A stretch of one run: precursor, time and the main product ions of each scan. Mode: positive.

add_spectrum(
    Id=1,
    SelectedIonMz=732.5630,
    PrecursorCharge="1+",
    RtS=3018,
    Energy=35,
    ions={570.383: 100, 552.513: 9}
)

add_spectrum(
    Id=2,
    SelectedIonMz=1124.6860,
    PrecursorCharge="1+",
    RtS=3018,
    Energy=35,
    ions={1066.630: 100, 1065.656: 69, 1106.602: 24, 1105.650: 17, 995.700: 8, 994.573: 6, 1096.616: 5, 1038.665: 4, 1037.796: 3}
)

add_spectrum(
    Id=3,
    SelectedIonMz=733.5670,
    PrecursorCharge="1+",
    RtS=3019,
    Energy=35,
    ions={571.417: 100, 621.402: 9, 553.277: 9, 570.419: 8, 715.516: 8, 327.238: 6, 471.770: 4, 566.541: 4, 535.367: 4, 605.531: 3, 511.232: 3}
)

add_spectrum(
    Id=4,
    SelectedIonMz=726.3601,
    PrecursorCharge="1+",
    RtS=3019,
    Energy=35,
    ions={707.332: 100, 613.545: 92, 614.372: 60, 627.644: 52, 641.280: 52, 452.301: 50, 640.507: 47, 644.720: 43, 624.325: 42, 609.549: 42, 709.595: 41, 595.661: 40, 467.010: 34, 410.294: 34, 388.195: 33, 357.320: 32, 574.206: 31, 439.234: 28, 515.600: 25, 605.380: 25, 602.744: 25, 665.010: 24, 371.304: 23, 655.565: 23, 688.898: 23, 685.912: 22, 560.943: 21, 682.865: 19, 539.202: 19, 707.961: 18, 632.909: 18, 532.279: 16, 490.588: 16, 369.424: 15, 489.409: 15, 612.687: 15}
)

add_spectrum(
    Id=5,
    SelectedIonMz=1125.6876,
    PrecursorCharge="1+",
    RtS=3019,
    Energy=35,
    ions={1066.638: 100, 1067.619: 59, 1106.651: 21, 1107.656: 16, 995.679: 7, 1096.658: 4, 996.691: 3}
)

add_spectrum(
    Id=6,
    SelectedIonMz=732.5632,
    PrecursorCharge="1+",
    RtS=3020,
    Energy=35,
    ions={570.383: 100, 552.479: 10}
)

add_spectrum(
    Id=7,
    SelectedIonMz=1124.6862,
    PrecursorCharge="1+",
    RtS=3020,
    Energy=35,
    ions={1066.631: 100, 1065.766: 45, 1106.741: 23, 1105.773: 10, 995.676: 7, 1038.707: 6, 1096.716: 4, 994.595: 3}
)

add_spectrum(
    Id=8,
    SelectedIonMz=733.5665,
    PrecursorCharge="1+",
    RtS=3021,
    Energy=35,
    ions={571.363: 100, 570.591: 17, 553.246: 14, 621.354: 12, 571.986: 9, 715.206: 3, 597.478: 3}
)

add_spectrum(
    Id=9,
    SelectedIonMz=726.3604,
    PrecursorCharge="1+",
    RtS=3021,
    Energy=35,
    ions={613.449: 100, 627.291: 42, 353.345: 41, 707.782: 32, 641.370: 28, 372.424: 27, 557.478: 22, 695.648: 20, 541.851: 20, 596.516: 15, 374.458: 15, 640.185: 14, 474.265: 14, 690.687: 13, 544.451: 13, 636.540: 12, 669.206: 12, 567.333: 11, 607.069: 10, 585.329: 10, 477.489: 9, 469.014: 8, 333.301: 8, 414.098: 7, 631.761: 7, 317.146: 7, 689.124: 7, 428.138: 6, 595.654: 6, 656.010: 5, 325.000: 5, 612.395: 5, 483.396: 5, 475.487: 4, 676.210: 4}
)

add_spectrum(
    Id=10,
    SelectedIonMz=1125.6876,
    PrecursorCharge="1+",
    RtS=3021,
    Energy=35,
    ions={1067.618: 100, 1066.649: 70, 1107.658: 25, 1106.644: 15, 1065.831: 7, 995.652: 7, 996.667: 5, 1097.781: 4, 1039.757: 4}
)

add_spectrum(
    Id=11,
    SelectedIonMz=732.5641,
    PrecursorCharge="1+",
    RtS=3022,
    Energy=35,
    ions={570.378: 100, 552.435: 10}
)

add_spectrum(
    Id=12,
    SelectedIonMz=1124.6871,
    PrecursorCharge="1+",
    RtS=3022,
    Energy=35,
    ions={1066.639: 100, 1065.639: 44, 1106.636: 23, 1105.727: 11, 995.593: 7, 1038.652: 4, 994.545: 4, 1096.718: 4}
)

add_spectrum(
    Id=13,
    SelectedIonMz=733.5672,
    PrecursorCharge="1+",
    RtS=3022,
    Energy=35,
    ions={571.566: 100, 570.681: 34, 553.524: 11, 621.637: 5}
)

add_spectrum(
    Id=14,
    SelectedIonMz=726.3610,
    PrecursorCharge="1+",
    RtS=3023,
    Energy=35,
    ions={613.482: 100, 596.343: 75, 707.544: 48, 708.481: 40, 614.368: 28, 627.421: 18, 612.722: 18, 651.727: 14, 583.327: 12, 366.222: 12, 595.367: 12, 514.534: 11, 537.607: 10, 378.302: 9, 499.548: 9, 459.198: 8, 315.263: 8, 463.077: 8, 371.176: 7, 237.155: 7, 496.705: 7, 609.380: 7, 628.619: 5, 501.519: 5, 489.495: 5, 622.474: 4, 689.830: 4, 331.316: 3, 441.042: 3}
)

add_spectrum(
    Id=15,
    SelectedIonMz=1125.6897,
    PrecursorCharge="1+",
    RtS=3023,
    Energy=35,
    ions={1066.649: 100, 1067.615: 95, 1106.654: 26, 1107.689: 26, 1065.966: 19, 995.634: 8, 996.679: 6, 1096.606: 5, 1038.674: 4, 1097.741: 4, 1039.642: 4, 864.507: 3}
)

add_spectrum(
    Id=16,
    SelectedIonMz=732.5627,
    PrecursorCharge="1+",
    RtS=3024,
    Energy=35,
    ions={570.345: 100, 552.546: 9}
)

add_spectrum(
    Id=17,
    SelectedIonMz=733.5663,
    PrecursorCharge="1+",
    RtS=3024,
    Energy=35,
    ions={571.604: 100, 570.881: 48, 553.477: 10, 715.043: 10, 621.413: 6, 552.758: 4, 425.102: 3, 716.402: 3}
)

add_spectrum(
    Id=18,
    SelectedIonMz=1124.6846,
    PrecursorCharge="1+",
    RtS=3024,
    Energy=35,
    ions={1066.637: 100, 1065.707: 61, 1106.650: 28, 1105.659: 9, 995.562: 8, 994.552: 5, 1038.649: 5, 1096.848: 4}
)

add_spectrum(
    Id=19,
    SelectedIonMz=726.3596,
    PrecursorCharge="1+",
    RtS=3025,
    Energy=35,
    ions={613.509: 100, 609.566: 60, 707.375: 38, 708.469: 31, 631.760: 28, 627.422: 24, 596.508: 23, 614.425: 19, 697.572: 16, 372.148: 13, 655.582: 13, 640.697: 12, 632.881: 11, 582.275: 10, 646.459: 10, 553.671: 9, 622.264: 9, 546.465: 9, 641.499: 8, 461.395: 8, 451.504: 7, 313.281: 6, 533.153: 6, 345.048: 6, 709.286: 6, 624.415: 6, 670.449: 5, 540.485: 5, 411.162: 5, 273.965: 5, 599.374: 5, 651.800: 5, 382.998: 4, 486.331: 4, 496.241: 4, 349.082: 4}
)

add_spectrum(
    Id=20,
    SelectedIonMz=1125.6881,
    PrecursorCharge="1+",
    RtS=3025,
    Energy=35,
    ions={1067.624: 100, 1066.606: 80, 1107.652: 25, 1106.593: 17, 995.589: 6, 996.654: 5, 1097.716: 4, 1039.635: 4, 1038.537: 3}
)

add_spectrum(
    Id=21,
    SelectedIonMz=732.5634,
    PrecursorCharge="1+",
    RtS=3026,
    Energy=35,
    ions={570.341: 100, 552.433: 10}
)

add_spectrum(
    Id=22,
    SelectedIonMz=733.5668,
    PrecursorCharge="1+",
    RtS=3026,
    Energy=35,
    ions={571.400: 100, 570.596: 44, 553.360: 13, 535.557: 3}
)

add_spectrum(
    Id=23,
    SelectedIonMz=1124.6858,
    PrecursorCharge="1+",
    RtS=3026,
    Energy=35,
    ions={1066.644: 100, 1065.630: 59, 1106.699: 22, 1105.805: 16, 995.702: 6, 994.606: 5, 1096.717: 4, 1038.583: 3}
)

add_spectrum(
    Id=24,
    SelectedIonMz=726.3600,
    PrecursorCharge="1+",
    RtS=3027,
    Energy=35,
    ions={613.303: 100, 708.312: 38, 614.494: 24, 655.794: 14, 679.591: 12, 651.515: 11, 596.461: 11, 716.470: 10, 628.542: 9, 497.441: 9, 637.105: 8, 513.187: 8, 627.619: 8, 260.161: 6, 595.433: 6, 337.116: 6, 697.822: 5, 224.087: 4, 329.006: 4, 515.073: 4, 470.439: 3, 631.689: 3}
)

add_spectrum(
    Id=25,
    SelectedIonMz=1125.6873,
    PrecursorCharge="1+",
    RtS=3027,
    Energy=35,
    ions={1067.594: 100, 1066.620: 75, 1107.678: 25, 1106.603: 15, 1065.895: 8, 996.548: 7, 995.651: 6, 1097.695: 5, 1039.635: 4}
)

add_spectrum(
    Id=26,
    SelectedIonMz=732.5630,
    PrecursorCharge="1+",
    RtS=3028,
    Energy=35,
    ions={570.358: 100, 552.509: 9}
)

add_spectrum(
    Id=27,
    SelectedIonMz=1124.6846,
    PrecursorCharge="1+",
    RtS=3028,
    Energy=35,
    ions={1066.625: 100, 1065.646: 95, 1106.617: 27, 1105.632: 21, 994.543: 8, 995.580: 8, 1038.611: 4, 1096.702: 4, 1095.583: 3, 1037.623: 3}
)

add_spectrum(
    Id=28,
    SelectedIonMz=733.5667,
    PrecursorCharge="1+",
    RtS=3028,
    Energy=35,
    ions={571.412: 100, 570.341: 22, 553.583: 14, 552.593: 7, 715.782: 5, 621.475: 4}
)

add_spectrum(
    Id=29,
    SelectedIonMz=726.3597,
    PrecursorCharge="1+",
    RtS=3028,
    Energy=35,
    ions={613.451: 100, 707.584: 50, 708.456: 24, 676.639: 22, 554.091: 18, 585.566: 16, 640.572: 13, 627.696: 11, 652.208: 11, 614.454: 11, 354.253: 10, 596.277: 9, 654.544: 8, 388.406: 8, 408.409: 7, 540.215: 7, 710.617: 7, 633.832: 7, 393.353: 6, 475.532: 5, 645.229: 5, 315.337: 5, 626.072: 4, 563.320: 4, 527.526: 4, 609.477: 3, 709.096: 3}
)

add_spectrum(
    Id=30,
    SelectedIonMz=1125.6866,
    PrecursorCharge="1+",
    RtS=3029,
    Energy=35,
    ions={1067.635: 100, 1066.645: 47, 1107.693: 23, 1106.704: 14, 996.633: 6, 1065.672: 5, 995.583: 4, 1097.662: 3}
)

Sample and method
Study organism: Brassica oleracea var. capitata
MS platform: LTQ-FT (Thermo Fisher Scientific)
Run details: organism: Brassica oleracea var. capitata; tissue: leaf; cultivar: Satsuki Jouou
Study: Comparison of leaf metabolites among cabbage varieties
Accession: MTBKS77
